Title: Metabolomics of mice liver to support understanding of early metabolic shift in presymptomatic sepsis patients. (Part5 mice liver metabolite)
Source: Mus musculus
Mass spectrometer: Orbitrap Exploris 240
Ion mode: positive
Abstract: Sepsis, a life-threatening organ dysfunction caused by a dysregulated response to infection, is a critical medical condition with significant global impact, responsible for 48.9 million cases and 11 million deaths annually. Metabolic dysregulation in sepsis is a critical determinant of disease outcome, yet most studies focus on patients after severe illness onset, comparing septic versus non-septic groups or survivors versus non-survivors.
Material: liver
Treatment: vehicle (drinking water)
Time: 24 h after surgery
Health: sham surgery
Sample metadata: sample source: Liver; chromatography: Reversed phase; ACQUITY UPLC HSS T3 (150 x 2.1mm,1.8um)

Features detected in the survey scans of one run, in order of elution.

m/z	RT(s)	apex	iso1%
756.450	422	2.5e5	-
627.351	422	2.3e5	-
801.411	422	1.7e5	-
626.949	422	1.5e5	-
116.107	422	1.4e5	-
99.044	422	1.3e5	-
847.451	423	8.4e5	148
445.288	423	8.4e5	38
299.140	423	4.6e5	-
376.226	423	4.6e5	-
509.074	423	4.1e5	-
528.351	423	3.4e5	-
630.153	423	3.1e5	-
787.441	423	3.0e5	-
787.187	423	2.6e5	-
212.176	423	2.5e5	-
629.753	423	1.5e5	-
102.091	423	8.4e4	-
593.087	423	7.4e5	-
203.121	423	7.0e5	-
593.337	423	6.5e5	-
790.113	423	5.3e5	116
592.837	423	5.2e5	-
552.302	423	3.7e5	-
213.110	423	2.4e5	-
629.953	423	2.3e5	-
111.117	423	2.2e5	-
141.091	423	2.2e5	-
158.118	423	2.1e5	-
69.070	423	1.8e5	-
707.888	424	8.0e5	-
467.302	424	7.7e5	50
364.234	424	5.0e5	-
706.392	424	3.1e5	-
104.963	424	1.8e5	-
723.393	424	1.7e5	-
630.352	424	1.7e5	-
785.664	424	1.4e5	-
271.115	424	9.1e4	-
707.638	425	8.0e5	55
707.388	425	5.1e5	55
453.344	425	3.7e5	-
325.222	425	2.7e5	-
449.276	425	1.3e5	-
398.208	425	1.1e5	-
658.190	425	9.1e5	-
658.391	425	8.9e5	-
822.235	425	8.7e5	52
489.315	425	8.3e5	45
506.830	425	8.0e5	60
658.591	425	5.7e5	-
657.989	425	5.1e5	-
832.719	425	3.5e5	81
856.453	425	3.0e5	-
939.625	425	2.9e5	148
245.100	425	1.2e5	-
769.243	426	1.0e6	22
846.067	426	1.0e6	-
846.167	426	9.4e5	-
845.966	426	8.4e5	-
845.867	426	7.8e5	-
769.335	426	6.9e5	45
616.388	426	6.4e5	103
705.139	426	5.9e5	-
769.427	426	5.5e5	71
768.972	426	4.5e5	-
705.057	426	4.4e5	82
845.766	426	4.0e5	162
706.309	426	3.5e5	-
704.972	426	3.2e5	135
705.221	426	3.1e5	-
655.066	426	3.0e5	-
846.369	426	3.0e5	-
756.422	426	2.7e5	-
940.070	426	2.6e5	-
86.096	426	2.5e5	-
812.946	426	1.9e5	-
940.180	426	1.8e5	-
654.731	426	1.6e5	-
771.150	426	1.5e5	-
856.063	427	8.9e5	147
511.328	427	7.3e5	68
88.021	427	7.0e5	-
684.132	427	6.8e5	-
939.850	427	4.0e5	-
708.933	427	3.9e5	-
769.518	427	3.8e5	-
683.881	427	3.6e5	114
848.263	427	1.9e5	-
566.299	427	6.6e5	-
753.412	427	6.4e5	-
620.009	427	6.0e5	111
769.609	427	2.7e5	-
306.155	427	2.5e5	-
227.128	427	2.2e5	-
111.092	427	1.8e5	-
776.419	427	1.5e5	-
717.761	428	8.4e5	-
533.341	428	8.0e5	48
565.271	428	7.1e5	-
717.593	428	6.3e5	79
718.095	428	5.3e5	-
861.111	428	4.6e5	-
88.076	428	3.8e5	-
146.118	428	3.1e5	-
964.524	428	2.1e5	-
727.380	428	1.4e5	-
219.138	429	7.5e5	-
366.176	429	6.5e5	-
335.134	429	5.6e5	-
229.143	429	4.9e5	-
301.162	429	4.4e5	-
844.796	429	4.3e5	114
724.113	429	2.5e5	-
847.465	429	2.2e5	-
269.136	429	1.9e5	-
229.227	429	8.7e5	-
555.354	429	8.0e5	-
688.573	429	5.6e5	-
373.090	429	5.0e5	-
740.554	429	4.6e5	-
863.807	429	4.2e5	-
740.413	429	4.0e5	-
724.399	429	3.8e5	-
241.141	429	3.1e5	-
860.214	429	2.7e5	98
761.418	429	2.6e5	-
845.297	429	2.5e5	-
767.415	429	2.1e5	-
87.080	429	1.6e5	-
97.065	429	1.2e5	-
764.856	430	9.9e5	-
675.767	430	8.7e5	-
750.741	430	8.5e5	-
750.183	430	8.2e5	173
844.080	430	8.0e5	-
577.367	430	7.5e5	-
764.745	430	7.3e5	83
688.271	430	6.1e5	55
844.207	430	5.9e5	-
777.310	430	5.8e5	-
764.634	430	5.5e5	162
844.332	430	5.2e5	-
675.266	430	5.0e5	-
688.672	430	4.5e5	-
223.130	430	4.3e5	-
764.521	430	3.9e5	-
740.698	430	3.6e5	-
843.958	430	3.5e5	135
169.122	430	3.3e5	-
860.339	430	3.0e5	-
688.170	430	2.7e5	-
756.511	430	2.6e5	-
168.138	430	2.0e5	-
81.070	430	1.9e5	-
173.117	430	1.7e5	-
764.402	430	1.4e5	-
97.076	431	7.1e5	-
688.371	431	7.0e5	-
777.422	431	6.2e5	-
688.471	431	6.1e5	-
151.112	431	4.9e5	-
107.085	431	4.4e5	-
699.981	431	3.9e5	-
699.580	431	3.5e5	-
716.611	431	3.4e5	161
806.185	431	3.4e5	108
806.059	431	3.3e5	-
865.808	431	3.2e5	-
163.075	431	2.3e5	-
844.580	431	2.3e5	-
744.667	431	2.3e5	-
733.062	431	7.0e5	84
599.380	431	5.5e5	-
716.832	431	5.3e5	-
685.539	431	4.8e5	-
799.293	431	4.8e5	-
732.951	431	4.7e5	97
824.442	431	4.2e5	-
959.551	431	4.0e5	-
685.682	431	3.9e5	-
959.753	431	3.8e5	-
699.679	431	3.6e5	-
824.569	431	3.5e5	-
824.693	431	3.5e5	-
959.349	431	3.4e5	-
659.957	431	3.4e5	-
777.197	431	2.8e5	-
792.097	431	2.1e5	161
696.390	432	8.6e5	68
710.787	432	8.1e5	-
888.483	432	8.1e5	-
799.461	432	7.3e5	156
806.438	432	6.3e5	-
840.227	432	5.3e5	63
621.394	432	4.7e5	-
806.313	432	4.6e5	-
792.317	432	4.6e5	-
672.384	432	4.5e5	-
792.540	432	4.3e5	-
